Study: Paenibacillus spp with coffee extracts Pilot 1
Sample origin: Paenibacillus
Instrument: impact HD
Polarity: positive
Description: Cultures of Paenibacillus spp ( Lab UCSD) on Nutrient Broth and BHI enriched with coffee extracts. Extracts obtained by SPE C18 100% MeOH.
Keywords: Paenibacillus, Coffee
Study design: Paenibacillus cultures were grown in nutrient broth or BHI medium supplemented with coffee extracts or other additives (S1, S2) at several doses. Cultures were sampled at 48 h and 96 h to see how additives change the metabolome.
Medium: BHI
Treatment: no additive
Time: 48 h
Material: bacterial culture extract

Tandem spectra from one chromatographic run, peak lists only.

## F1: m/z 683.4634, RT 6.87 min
"m/z","相対強度"
"157.0969","1"
"186.9733","1"
"519.2540","1"
"661.4523","1"
"662.4388","1"
"663.4326","2"
"663.7672","2"
"664.1075","1"
"664.4418","1"
"672.4392","1"
"672.9441","1"
"680.4239","1"
"681.4349","1"
"683.4631","100"

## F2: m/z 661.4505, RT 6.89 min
"m/z","相対強度"
"157.0952","1"
"640.4282","1"
"661.4504","100"

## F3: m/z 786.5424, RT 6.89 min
"m/z","相対強度"
"117.0591","1"
"175.1077","1"
"661.4506","1"
"661.9484","1"
"756.5139","1"
"757.0182","1"
"757.5172","2"
"758.0206","1"
"760.8324","1"
"761.1729","1"
"761.5037","1"
"767.5266","1"
"767.7775","1"
"786.5417","100"

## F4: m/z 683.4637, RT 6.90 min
"m/z","相対強度"
"157.0950","1"
"519.2598","1"
"646.9296","1"
"654.4387","1"
"661.4465","1"
"662.4376","1"
"663.4323","2"
"663.7693","2"
"664.1085","1"
"672.4412","1"
"672.9399","1"
"680.4208","1"
"681.4335","1"
"683.4630","100"

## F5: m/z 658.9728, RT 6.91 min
"m/z","相対強度"
"99.0460","24"
"157.0948","99"
"215.1433","19"
"429.2776","18"
"634.4124","26"
"640.4272","100"
"640.9309","63"
"641.4301","32"
"655.4477","66"
"655.9512","95"
"656.4533","43"

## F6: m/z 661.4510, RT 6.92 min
"m/z","相対強度"
"157.0952","1"
"640.4279","1"
"661.4506","100"

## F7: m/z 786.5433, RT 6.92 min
"m/z","相対強度"
"117.0588","1"
"175.1080","1"
"661.4515","1"
"661.9542","1"
"756.5120","1"
"757.0158","1"
"757.5192","1"
"760.8405","1"
"761.1693","1"
"768.0262","1"
"786.5427","100"

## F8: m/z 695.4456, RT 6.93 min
"m/z","相対強度"
"661.4509","100"
"661.9524","78"
"662.4543","35"
"662.9543","12"
"663.4594","3"
"691.4781","5"
"691.9782","12"
"692.4777","3"

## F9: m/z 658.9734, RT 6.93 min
"m/z","相対強度"
"99.0460","26"
"157.0950","96"
"158.0992","19"
"215.1452","38"
"429.2746","19"
"634.0789","18"
"634.4120","18"
"640.4261","100"
"640.9302","65"
"641.4247","28"
"655.4488","47"
"655.9515","68"
"656.4562","35"

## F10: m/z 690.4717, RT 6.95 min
"m/z","相対強度"
"157.0959","1"
"661.4500","22"
"661.9519","15"
"662.4539","3"
"662.9561","1"
"687.4407","2"
"687.7863","1"
"688.1198","1"
"688.4537","3"
"688.7950","1"
"690.4717","100"

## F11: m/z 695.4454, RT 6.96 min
"m/z","相対強度"
"661.4504","100"
"661.9518","73"
"662.4542","36"
"662.9536","12"
"663.4556","4"
"690.9773","2"
"691.4750","10"
"691.9748","33"
"692.4783","14"
"692.9817","3"

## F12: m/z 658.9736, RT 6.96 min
"m/z","相対強度"
"99.0454","29"
"157.0953","94"
"429.2758","18"
"634.4157","22"
"640.4296","100"
"640.9315","59"
"641.4316","27"
"655.4454","18"
"655.9443","22"
"656.4291","25"

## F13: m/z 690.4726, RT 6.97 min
"m/z","相対強度"
"157.0945","1"
"661.4504","10"
"661.9516","5"
"662.4527","1"
"687.4447","1"
"688.1181","1"
"688.4564","2"
"688.7894","1"
"690.4720","100"

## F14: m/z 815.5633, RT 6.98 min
"m/z","相対強度"
"690.4734","1"
"690.9761","1"
"785.5349","3"
"786.0369","4"
"786.5403","22"
"787.0439","15"
"787.5449","5"
"788.0475","1"
"794.8582","1"
"795.1934","2"
"795.5295","1"
"811.8017","2"
"812.0549","1"
"815.5635","100"

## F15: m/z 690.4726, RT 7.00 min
"m/z","相対強度"
"157.0952","1"
"661.4531","2"
"661.9502","1"
"687.4431","1"
"688.1188","1"
"688.4559","1"
"688.7900","1"
"690.4719","100"

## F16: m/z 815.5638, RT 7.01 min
"m/z","相対強度"
"690.4704","1"
"690.9692","1"
"779.0316","1"
"785.5368","2"
"786.0296","1"
"786.5411","11"
"787.0444","7"
"787.5472","2"
"794.8651","1"
"795.1996","1"
"811.8026","1"
"812.0589","1"
"812.1796","1"
"815.5633","100"

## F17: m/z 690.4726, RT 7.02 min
"m/z","相対強度"
"157.0957","1"
"687.4437","1"
"688.4510","1"
"690.4719","100"

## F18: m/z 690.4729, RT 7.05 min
"m/z","相対強度"
"157.0958","1"
"690.4723","100"

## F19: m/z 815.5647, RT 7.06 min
"m/z","相対強度"
"117.0598","1"
"175.1091","1"
"690.4722","1"
"690.9717","1"
"785.5363","1"
"786.0308","1"
"786.5428","2"
"787.0427","1"
"812.0582","1"
"812.3158","1"
"815.5637","100"

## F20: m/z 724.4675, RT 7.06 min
"m/z","相対強度"
"685.4377","15"
"686.4398","6"
"690.4724","100"
"690.9736","82"
"691.4745","39"
"691.9764","16"
"692.4787","4"
"720.4970","3"
"720.9979","13"
"721.4974","3"
"722.1432","3"
"722.4803","3"

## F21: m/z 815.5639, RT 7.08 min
"m/z","相対強度"
"175.1085","1"
"447.2874","1"
"690.4689","1"
"690.9744","1"
"778.5318","1"
"785.5338","1"
"786.0385","1"
"786.5363","1"
"811.8107","1"
"812.0587","1"
"812.1804","1"
"812.3027","1"
"815.5633","100"

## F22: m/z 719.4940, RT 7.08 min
"m/z","相対強度"
"157.0958","1"
"194.9812","1"
"690.4711","31"
"690.9741","19"
"691.4746","5"
"691.9810","1"
"697.4578","1"
"716.8138","5"
"717.1450","6"
"717.4807","5"
"717.8109","2"
"719.4935","100"

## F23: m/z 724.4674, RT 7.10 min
"m/z","相対強度"
"685.4365","19"
"686.4405","9"
"690.4717","100"
"690.9739","78"
"691.4762","42"
"691.9761","12"
"692.4777","4"
"702.4691","3"
"720.4954","11"
"720.9974","37"
"721.4955","11"
"722.1442","6"
"722.4783","6"
"722.8121","3"

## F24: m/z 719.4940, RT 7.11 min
"m/z","相対強度"
"157.0953","1"
"194.9791","1"
"690.4725","12"
"690.9741","8"
"691.4751","3"
"691.9718","1"
"716.4432","1"
"716.8104","5"
"717.1451","6"
"717.4819","4"
"717.8127","2"
"719.4935","100"

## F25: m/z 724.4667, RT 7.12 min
"m/z","相対強度"
"685.4382","39"
"686.4420","17"
"690.4733","99"
"690.9732","81"
"691.4750","36"
"691.9783","18"
"702.4661","6"
"719.9963","5"
"720.4955","26"
"720.9990","100"
"721.4996","35"
"721.9960","6"
"722.1414","5"
"722.4756","11"

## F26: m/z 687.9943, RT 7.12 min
"m/z","相対強度"
"157.0959","5"
"663.7759","2"
"668.4426","2"
"669.4537","2"
"669.9559","2"
"685.4370","100"
"686.4400","53"

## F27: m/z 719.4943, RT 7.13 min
"m/z","相対強度"
"157.0956","1"
"690.4728","3"
"690.9736","2"
"691.4780","1"
"716.8112","3"
"717.1435","4"
"717.4800","3"
"717.8116","1"
"719.4939","100"

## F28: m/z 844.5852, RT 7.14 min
"m/z","相対強度"
"719.4916","2"
"719.9951","2"
"799.8768","1"
"800.5400","1"
"801.0480","1"
"807.5491","1"
"814.5586","3"
"815.0583","3"
"815.5625","25"
"816.0643","16"
"816.5672","9"
"817.0693","2"
"841.1885","1"
"844.5849","100"

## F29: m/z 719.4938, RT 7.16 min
"m/z","相対強度"
"157.0947","1"
"690.4732","1"
"716.8109","2"
"717.1461","2"
"717.4800","1"
"717.8148","1"
"719.4940","100"

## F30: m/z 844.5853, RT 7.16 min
"m/z","相対強度"
"117.0587","2"
"719.4924","2"
"719.9949","1"
"720.4968","1"
"784.8569","1"
"785.1917","1"
"799.8712","2"
"800.5417","1"
"814.5552","2"
"815.0586","1"
"815.5655","9"
"816.0668","7"
"816.5681","2"
"844.5860","100"

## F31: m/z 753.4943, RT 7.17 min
"m/z","相対強度"
"719.4932","100"
"719.9955","87"
"720.4971","37"
"720.9955","16"
"738.5069","9"
"738.7581","12"
"739.0059","14"
"739.2595","9"
"739.5127","3"
"750.0180","8"
"750.8357","20"
"751.1718","26"
"751.5036","20"
"751.8391","8"

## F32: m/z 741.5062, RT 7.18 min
"m/z","相対強度"
"198.9514","2"
"716.8077","8"
"717.1418","5"
"717.4809","4"
"717.8086","3"
"721.4855","2"
"738.5073","46"
"738.7573","73"
"739.0095","73"
"739.1312","2"
"739.2595","47"
"739.5090","21"
"739.7630","9"
"741.5064","100"

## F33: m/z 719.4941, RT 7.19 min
"m/z","相対強度"
"157.0952","1"
"716.8121","1"
"717.1466","1"
"717.4799","1"
"717.8190","1"
"719.4940","100"

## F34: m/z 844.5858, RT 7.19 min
"m/z","相対強度"
"175.1089","1"
"719.4924","1"
"719.9952","1"
"784.8615","1"
"785.1921","1"
"785.5270","1"
"814.5574","1"
"815.0552","1"
"815.5668","3"
"816.0641","2"
"816.5651","1"
"818.8840","1"
"819.2085","1"
"844.5856","100"

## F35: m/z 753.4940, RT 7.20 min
"m/z","相対強度"
"719.4939","100"
"719.9952","78"
"720.4965","39"
"720.9997","14"
"738.5051","7"
"738.7564","10"
"739.0103","8"
"739.2590","6"
"749.5181","5"
"750.0181","12"
"750.8338","15"
"751.1705","22"
"751.5023","14"
"751.8400","6"

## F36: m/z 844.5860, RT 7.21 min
"m/z","相対強度"
"117.0588","1"
"175.1078","1"
"719.4946","1"
"719.9937","1"
"784.8564","1"
"785.1902","1"
"785.5250","1"
"814.5563","1"
"815.0580","1"
"815.5597","1"
"816.0661","1"
"819.2211","1"
"819.5496","1"
"844.5859","100"

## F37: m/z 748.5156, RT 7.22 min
"m/z","相対強度"
"157.0965","2"
"702.4673","1"
"719.4943","40"
"719.9952","25"
"720.4991","8"
"720.9980","2"
"745.5031","1"
"746.1616","1"
"746.4894","1"
"748.5156","100"

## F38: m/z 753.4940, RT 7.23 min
"m/z","相対強度"
"719.4942","100"
"719.9957","84"
"720.4975","40"
"720.9985","16"
"738.5098","9"
"738.7589","15"
"739.0101","12"
"749.5161","10"
"750.0217","29"
"750.5199","12"
"750.8355","17"
"751.1699","24"
"751.5035","15"
"751.8419","8"

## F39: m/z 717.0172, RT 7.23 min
"m/z","相対強度"
"99.0464","25"
"115.0442","22"
"157.0953","100"
"177.0932","24"
"194.9790","27"
"371.2293","24"
"698.4682","54"
"698.9707","27"
"713.4910","79"
"713.9943","73"
"714.4910","34"
"714.9937","37"
"715.2166","27"
"715.4684","26"

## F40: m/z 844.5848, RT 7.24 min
"m/z","相対強度"
"117.0594","1"
"175.1087","1"
"719.4923","1"
"719.9949","1"
"784.8568","1"
"785.1913","1"
"785.5312","1"
"808.0497","1"
"814.5554","1"
"815.5591","1"
"818.8798","1"
"819.2158","1"
"819.5458","1"
"844.5848","100"

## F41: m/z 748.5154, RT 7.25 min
"m/z","相対強度"
"99.0459","1"
"157.0954","2"
"719.4921","17"
"719.9953","12"
"720.4954","4"
"720.9910","1"
"726.8107","1"
"727.4835","1"
"738.7606","1"
"745.4952","1"
"746.1553","1"
"746.4919","1"
"748.5148","100"

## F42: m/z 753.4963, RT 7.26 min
"m/z","相対強度"
"719.4932","100"
"719.9948","85"
"720.4983","39"
"720.9972","14"
"738.5081","23"
"738.7573","29"
"739.0089","26"
"739.2598","16"
"749.5173","28"
"750.0182","94"
"750.5198","27"
"750.8351","25"
"751.1684","31"
"751.5051","27"

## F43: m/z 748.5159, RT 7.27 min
"m/z","相対強度"
"157.0946","1"
"719.4951","6"
"719.9953","4"
"720.4985","1"
"727.4880","1"
"746.4983","1"
"748.5155","100"

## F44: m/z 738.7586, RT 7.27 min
"m/z","相対強度"
"519.2557","3"
"583.8899","3"
"712.4778","2"
"716.8082","3"
"717.1483","2"
"721.4745","3"
"735.4915","3"
"735.8223","3"
"736.1583","45"
"736.2913","2"
"736.4924","52"
"736.8283","43"
"737.1606","18"
"738.7581","100"

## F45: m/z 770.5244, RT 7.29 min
"m/z","相対強度"
"738.5032","5"
"738.7563","7"
"739.0054","5"
"753.0165","15"
"753.2691","17"
"753.5215","17"
"753.7667","10"
"754.0156","5"
"767.5261","14"
"767.7788","20"
"768.0294","18"
"768.2804","12"
"768.5305","5"
"770.5263","100"

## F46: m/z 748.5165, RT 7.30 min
"m/z","相対強度"
"157.0959","1"
"719.4967","1"
"719.9984","1"
"727.4932","1"
"746.5024","1"
"748.5162","100"

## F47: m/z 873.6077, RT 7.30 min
"m/z","相対強度"
"748.5131","2"
"749.0145","1"
"818.8803","2"
"819.2163","3"
"819.5522","2"
"843.5753","3"
"844.0807","2"
"844.5863","23"
"845.0856","15"
"845.5875","7"
"846.0837","1"
"870.5946","2"
"870.8521","1"
"873.6077","100"

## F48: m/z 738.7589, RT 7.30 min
"m/z","相対強度"
"380.2378","2"
"467.3007","3"
"496.3265","2"
"519.2600","4"
"587.5483","4"
"712.1361","2"
"712.4705","2"
"721.4858","3"
"735.8156","2"
"736.1580","37"
"736.4941","45"
"736.8302","30"
"737.1611","17"
"738.7584","100"

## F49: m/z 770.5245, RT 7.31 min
"m/z","相対強度"
"738.5081","4"
"738.7597","6"
"739.0095","5"
"753.0186","12"
"753.2701","19"
"753.5220","13"
"753.7706","11"
"754.0168","4"
"767.5269","16"
"767.7810","19"
"768.0331","22"
"768.2844","11"
"768.5305","7"
"770.5265","100"

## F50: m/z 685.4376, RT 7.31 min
"m/z","相対強度"
"302.8424","1"
"519.2543","3"
"520.2640","1"
"590.3973","1"
"662.7682","1"
"663.7706","2"
"682.1161","1"
"682.1996","1"
"682.4492","2"
"682.7869","6"
"683.1237","7"
"683.4579","5"
"683.7966","2"
"685.4367","100"

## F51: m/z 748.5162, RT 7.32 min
"m/z","相対強度"
"157.0950","1"
"746.5043","1"
"748.5153","100"

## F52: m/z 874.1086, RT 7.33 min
"m/z","相対強度"
"748.5131","2"
"819.2181","2"
"819.5476","2"
"843.5732","2"
"844.0757","2"
"844.5850","12"
"845.0870","8"
"845.5891","4"
"852.9067","1"
"853.2393","1"
"870.3403","1"
"870.5920","2"
"872.5970","11"
"874.1083","100"

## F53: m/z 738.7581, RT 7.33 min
"m/z","相対強度"
"496.3230","2"
"519.2610","3"
"583.3937","2"
"587.5439","2"
"712.4743","3"
"717.1449","3"
"721.4873","4"
"721.8197","4"
"735.4847","3"
"736.1589","29"
"736.4930","34"
"736.8271","25"
"737.1594","13"
"738.7567","100"

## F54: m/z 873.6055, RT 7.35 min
"m/z","相対強度"
"186.0999","1"
"748.5143","2"
"749.0190","2"
"818.8792","1"
"819.2172","1"
"819.5446","2"
"844.0807","1"
"844.5839","5"
"845.0837","3"
"845.5887","1"
"852.9058","1"
"853.5778","1"
"870.5912","1"
"873.6060","100"

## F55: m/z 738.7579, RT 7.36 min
"m/z","相対強度"
"409.2582","3"
"496.3222","2"
"519.2551","3"
"587.5508","4"
"717.4836","3"
"721.4785","3"
"721.8151","3"
"735.2042","2"
"736.1586","21"
"736.2851","2"
"736.4937","28"
"736.8299","18"
"737.1604","7"
"738.7573","100"

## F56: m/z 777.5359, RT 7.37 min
"m/z","相対強度"
"738.7550","4"
"739.0078","4"
"748.5145","38"
"749.0167","27"
"749.5192","8"
"755.5081","3"
"755.8422","4"
"756.1777","3"
"775.0255","4"
"775.2844","8"
"775.5270","8"
"775.7809","5"
"775.8514","3"
"777.5355","100"

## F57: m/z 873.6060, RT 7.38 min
"m/z","相対強度"
"117.0593","1"
"748.5165","1"
"749.0154","1"
"818.8830","1"
"819.2211","1"
"819.5547","1"
"843.5747","1"
"844.5828","1"
"845.0850","1"
"852.9030","1"
"853.2388","2"
"853.5768","1"
"870.3448","1"
"873.6060","100"

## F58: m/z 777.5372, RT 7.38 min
"m/z","相対強度"
"738.7562","4"
"739.0109","3"
"748.5145","27"
"749.0175","17"
"749.5157","5"
"755.5068","3"
"756.1733","2"
"775.0314","4"
"775.1924","3"
"775.2828","6"
"775.5273","7"
"775.7830","3"
"775.8474","3"
"777.5356","100"

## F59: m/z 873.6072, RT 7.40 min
"m/z","相対強度"
"117.0583","1"
"175.1070","1"
"233.1535","1"
"748.5172","1"
"819.5521","1"
"844.5928","1"
"852.9030","1"
"853.2390","2"
"853.5693","1"
"853.9091","1"
"870.3454","1"
"870.5944","1"
"872.0929","1"
"873.6053","100"

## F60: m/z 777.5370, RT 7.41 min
"m/z","相対強度"
"738.7561","4"
"739.0086","3"
"748.5156","13"
"749.0164","7"
"749.5179","3"
"755.8405","3"
"756.1740","2"
"774.8574","2"
"775.0280","2"
"775.1903","4"
"775.2805","5"
"775.5287","6"
"775.7833","3"
"777.5364","100"

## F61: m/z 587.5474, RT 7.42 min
"m/z","相対強度"
"64.9377","1"
"104.9589","1"
"172.9554","1"
"176.0396","1"
"184.8640","1"
"186.9709","1"
"214.9482","1"
"228.9636","1"
"519.2577","9"
"520.2603","3"
"563.3696","1"
"585.0571","1"
"585.4705","1"
"587.5468","100"

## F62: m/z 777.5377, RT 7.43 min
"m/z","相対強度"
"738.5081","2"
"738.7580","3"
"739.0085","2"
"748.5164","4"
"749.0201","3"
"755.8417","2"
"756.1767","2"
"774.8539","2"
"775.1919","3"
"775.2816","3"
"775.5269","6"
"775.7846","2"
"775.8522","2"
"777.5367","100"

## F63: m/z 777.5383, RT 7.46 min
"m/z","相対強度"
"157.0951","2"
"738.5065","1"
"738.7548","2"
"739.0084","2"
"755.5066","1"
"755.8418","2"
"774.8546","2"
"775.0309","2"
"775.1905","3"
"775.2833","3"
"775.5277","5"
"775.7817","2"
"775.8577","1"
"777.5369","100"

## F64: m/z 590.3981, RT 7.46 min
"m/z","相対強度"
"519.2574","6"
"587.5477","100"
"588.5510","46"
"590.3969","30"

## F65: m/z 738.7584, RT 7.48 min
"m/z","相対強度"
"409.2562","4"
"519.2595","3"
"554.3721","2"
"587.5497","3"
"691.5081","2"
"716.8159","2"
"717.1509","3"
"735.4884","4"
"735.8175","2"
"736.1542","7"
"736.4955","8"
"736.8286","6"
"737.1649","2"
"738.7576","100"

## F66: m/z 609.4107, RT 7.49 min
"m/z","相対強度"
"104.9572","1"
"117.0590","2"
"172.9537","1"
"184.8633","1"
"186.9720","1"
"214.9439","1"
"228.9624","1"
"281.2818","1"
"447.2865","1"
"590.0655","4"
"590.3998","3"
"590.7330","1"
"606.3981","1"
"609.4104","100"

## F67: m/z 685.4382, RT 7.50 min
"m/z","相対強度"
"64.9355","1"
"184.8658","1"
"186.9711","1"
"214.9495","1"
"519.2556","1"
"520.2690","1"
"609.4075","1"
"682.1168","3"
"682.4524","4"
"682.7902","2"
"683.1241","2"
"683.4459","2"
"683.7941","1"
"685.4370","100"

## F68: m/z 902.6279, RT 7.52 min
"m/z","相対強度"
"117.0589","1"
"777.5398","2"
"778.0362","2"
"838.2324","1"
"838.5660","1"
"865.5885","1"
"866.5967","1"
"872.6012","1"
"873.0981","1"
"873.6074","8"
"874.1058","5"
"874.6125","2"
"875.1165","1"
"902.6280","100"

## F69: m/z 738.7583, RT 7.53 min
"m/z","相対強度"
"496.3201","2"
"519.2573","3"
"525.3442","4"
"587.5488","5"
"716.8115","2"
"717.1453","2"
"717.4808","2"
"735.4952","3"
"735.8250","2"
"736.1579","5"
"736.4932","8"
"736.8347","6"
"737.1617","3"
"738.7576","100"

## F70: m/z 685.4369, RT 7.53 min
"m/z","相対強度"
"104.9581","2"
"172.9569","1"
"186.9725","1"
"214.9456","1"
"519.2539","2"
"520.2682","1"
"609.4059","1"
"628.7495","1"
"682.1199","4"
"682.4502","6"
"682.7866","3"
"683.1266","1"
"683.4532","2"
"685.4374","100"

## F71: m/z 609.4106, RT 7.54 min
"m/z","相対強度"
"104.9589","1"
"117.0587","1"
"172.9532","1"
"175.1084","1"
"186.9710","1"
"214.9490","1"
"240.9484","1"
"254.9684","1"
"313.1827","1"
"389.2529","1"
"438.2835","1"
"590.0605","1"
"590.4070","1"
"609.4100","100"

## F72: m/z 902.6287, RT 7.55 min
"m/z","相対強度"
"175.1078","1"
"215.1230","1"
"766.5480","1"
"777.5372","1"
"778.0347","1"
"843.2278","1"
"853.5818","1"
"865.5941","1"
"866.0888","1"
"872.5942","1"
"873.6091","2"
"874.1146","1"
"874.6073","1"
"902.6274","100"

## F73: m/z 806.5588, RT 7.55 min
"m/z","相対強度"
"739.0070","2"
"753.2685","2"
"764.2691","2"
"767.5254","2"
"767.7758","2"
"768.0288","3"
"777.5373","20"
"778.0374","15"
"778.5411","5"
"789.5325","2"
"804.2040","3"
"804.5410","7"
"804.8717","4"
"806.5584","100"

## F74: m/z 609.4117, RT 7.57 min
"m/z","相対強度"
"117.0587","1"
"172.9551","1"
"214.9489","1"
"254.9651","1"
"389.2415","1"
"607.3778","1"
"609.4107","100"

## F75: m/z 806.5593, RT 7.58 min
"m/z","相対強度"
"157.0965","2"
"753.2700","2"
"753.7696","2"
"764.5289","2"
"767.5338","1"
"767.7830","2"
"768.0307","1"
"777.5370","7"
"778.0400","5"
"778.5403","2"
"804.2077","2"
"804.5400","3"
"804.8784","2"
"806.5596","100"

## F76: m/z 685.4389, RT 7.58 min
"m/z","相対強度"
"172.9585","1"
"186.9730","1"
"519.2604","2"
"609.4055","1"
"609.7431","1"
"629.0922","1"
"658.1104","1"
"660.4227","1"
"682.1174","2"
"682.4536","3"
"682.7862","2"
"683.1328","1"
"683.4695","1"
"685.4373","100"

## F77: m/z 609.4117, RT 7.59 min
"m/z","相対強度"
"117.0596","1"
"172.9542","1"
"175.1109","1"
"228.9644","1"
"240.9526","1"
"254.9643","1"
"447.2902","1"
"609.4105","100"

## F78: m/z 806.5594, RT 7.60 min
"m/z","相対強度"
"157.0955","1"
"753.2665","1"
"753.5179","1"
"764.2803","1"
"764.7721","1"
"767.5251","1"
"767.7785","2"
"768.0287","1"
"777.5390","4"
"778.0417","3"
"804.2000","1"
"804.5464","2"
"804.8750","1"
"806.5588","100"

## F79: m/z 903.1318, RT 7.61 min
"m/z","相対強度"
"621.4218","1"
"766.5430","1"
"806.5607","1"
"807.0605","1"
"823.5563","1"
"842.9047","1"
"843.2362","1"
"843.5716","1"
"857.5776","1"
"857.9173","1"
"858.2448","1"
"873.5934","1"
"901.6228","7"
"903.1310","100"

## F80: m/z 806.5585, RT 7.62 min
"m/z","相対強度"
"157.0947","1"
"753.0162","1"
"764.2775","1"
"764.5291","1"
"767.7788","2"
"768.0302","1"
"775.5303","1"
"777.5405","1"
"789.5433","1"
"789.7988","1"
"804.3038","1"
"804.5396","2"
"804.8721","1"
"806.5582","100"

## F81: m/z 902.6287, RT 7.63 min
"m/z","相対強度"
"766.5504","1"
"806.5635","1"
"807.0649","2"
"807.5628","1"
"808.0526","1"
"842.9012","1"
"843.2354","2"
"843.5713","1"
"843.9077","1"
"857.5798","1"
"857.9167","1"
"873.6060","1"
"877.5903","1"
"902.6279","100"

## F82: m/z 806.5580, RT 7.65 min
"m/z","相対強度"
"157.0954","1"
"753.0219","1"
"753.2668","1"
"753.5191","1"
"764.2779","1"
"764.5276","1"
"767.5289","1"
"767.7762","1"
"768.0309","1"
"804.2034","1"
"804.2975","1"
"804.5445","1"
"804.8670","1"
"806.5584","100"

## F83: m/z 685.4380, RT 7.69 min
"m/z","相対強度"
"176.0410","1"
"186.9724","1"
"240.9484","1"
"519.2536","1"
"520.2584","1"
"628.7474","1"
"629.0931","2"
"629.4235","2"
"629.7683","1"
"647.3646","4"
"648.3627","1"
"662.7850","1"
"682.1151","1"
"685.4376","100"

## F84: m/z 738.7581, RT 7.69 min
"m/z","相対強度"
"438.2740","2"
"519.2549","3"
"583.3870","3"
"735.4873","4"
"735.8223","5"
"736.1584","12"
"736.2922","2"
"736.4915","19"
"736.7286","5"
"736.8264","6"
"736.9937","6"
"737.1613","4"
"737.2398","3"
"738.7574","100"

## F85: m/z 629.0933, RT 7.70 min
"m/z","相対強度"
"117.0583","1"
"175.1090","1"
"186.9732","1"
"409.2615","1"
"505.3360","1"
"609.4066","2"
"609.7514","1"
"610.0730","1"
"610.4125","1"
"627.4100","1"
"629.0922","100"

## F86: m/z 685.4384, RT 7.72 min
"m/z","相対強度"
"176.0446","1"
"186.9749","1"
"519.2599","2"
"520.2637","1"
"628.7537","3"
"629.0921","3"
"629.4239","2"
"629.7613","1"
"647.3628","5"
"648.3674","3"
"662.7792","1"
"663.1212","1"
"683.4495","1"
"685.4365","100"

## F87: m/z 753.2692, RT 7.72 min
"m/z","相対強度"
"685.4387","6"
"686.4398","4"
"736.4880","3"
"738.5059","21"
"738.7585","28"
"739.0068","24"
"739.2596","13"
"739.5083","6"
"750.2705","3"
"750.5059","5"
"750.8349","6"
"751.1666","5"
"751.5037","6"
"753.2670","100"

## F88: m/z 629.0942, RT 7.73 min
"m/z","相対強度"
"117.0587","1"
"175.1084","1"
"214.9465","1"
"380.2353","1"
"389.2413","1"
"409.2551","1"
"447.2877","1"
"608.7403","1"
"609.4094","1"
"609.7470","1"
"610.0822","1"
"629.0938","100"

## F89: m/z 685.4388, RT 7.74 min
"m/z","相対強度"
"104.9591","1"
"172.9547","1"
"254.9644","1"
"519.2681","1"
"628.7571","4"
"629.0937","3"
"629.4266","3"
"647.3654","8"
"648.3681","3"
"662.1057","1"
"663.1241","1"
"663.4498","1"
"683.4608","1"
"685.4380","100"

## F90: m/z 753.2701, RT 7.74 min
"m/z","相対強度"
"685.4382","7"
"686.4352","4"
"738.5063","16"
"738.7583","28"
"739.0093","22"
"739.2602","13"
"739.5084","7"
"749.7695","4"
"750.0157","4"
"750.5073","3"
"750.8373","6"
"751.1704","4"
"751.5051","5"
"753.2703","100"

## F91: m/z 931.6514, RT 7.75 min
"m/z","相対強度"
"117.0602","1"
"186.0991","1"
"780.5594","1"
"836.0837","1"
"876.9298","2"
"877.2557","1"
"877.5965","2"
"895.6182","1"
"902.6323","1"
"903.1259","2"
"906.6160","2"
"906.9464","2"
"911.6334","1"
"931.6506","100"
